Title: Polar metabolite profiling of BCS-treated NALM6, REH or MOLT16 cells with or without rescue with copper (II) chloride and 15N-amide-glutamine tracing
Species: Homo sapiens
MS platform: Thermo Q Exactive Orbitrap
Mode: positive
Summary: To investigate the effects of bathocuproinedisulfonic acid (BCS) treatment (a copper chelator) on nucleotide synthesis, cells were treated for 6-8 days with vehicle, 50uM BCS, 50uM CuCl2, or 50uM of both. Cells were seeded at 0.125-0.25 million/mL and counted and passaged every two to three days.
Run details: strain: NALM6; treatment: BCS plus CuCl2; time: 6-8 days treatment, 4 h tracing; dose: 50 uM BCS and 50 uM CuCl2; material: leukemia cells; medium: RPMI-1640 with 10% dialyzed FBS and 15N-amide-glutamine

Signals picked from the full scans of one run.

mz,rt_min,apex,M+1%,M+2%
207.174,1.90,1.2e5,-,-
101.060,1.90,1.0e5,-,-
172.141,1.90,1.0e5,-,-
470.068,1.92,7.9e5,16,-
105.033,1.92,4.1e5,-,-
205.159,1.92,1.5e5,-,-
308.278,1.92,1.4e5,-,-
191.093,1.92,1.3e5,-,-
453.368,1.92,1.0e5,-,-
237.184,1.92,9.4e4,-,-
476.004,1.95,1.9e5,-,-
373.174,1.95,1.7e5,-,-
152.118,1.99,1.7e5,-,-
230.174,1.99,1.1e5,-,-
369.350,2.02,3.0e5,-,-
309.226,2.02,2.2e5,-,-
501.115,2.02,1.5e5,-,-
205.086,2.02,1.2e5,-,-
298.273,2.02,9.8e4,-,-
522.356,2.04,4.7e5,29,-
163.133,2.04,2.6e5,-,-
815.691,2.04,2.2e5,-,-
192.139,2.04,1.8e5,-,-
276.194,2.04,1.5e5,-,-
167.107,2.04,1.4e5,-,-
200.165,2.04,1.4e5,-,-
352.131,2.04,1.4e5,-,-
254.211,2.04,1.3e5,-,-
475.087,2.04,1.3e5,-,-
272.221,2.04,1.3e5,-,-
269.137,2.04,1.3e5,-,-
181.123,2.04,1.3e5,-,-
209.060,2.04,1.2e5,-,-
708.540,2.04,1.2e5,-,-
264.078,2.07,8.1e5,18,30
118.065,2.07,6.3e5,-,-
251.185,2.07,5.3e5,-,-
211.169,2.07,3.0e5,-,-
365.094,2.07,3.0e5,-,-
193.159,2.07,2.6e5,-,-
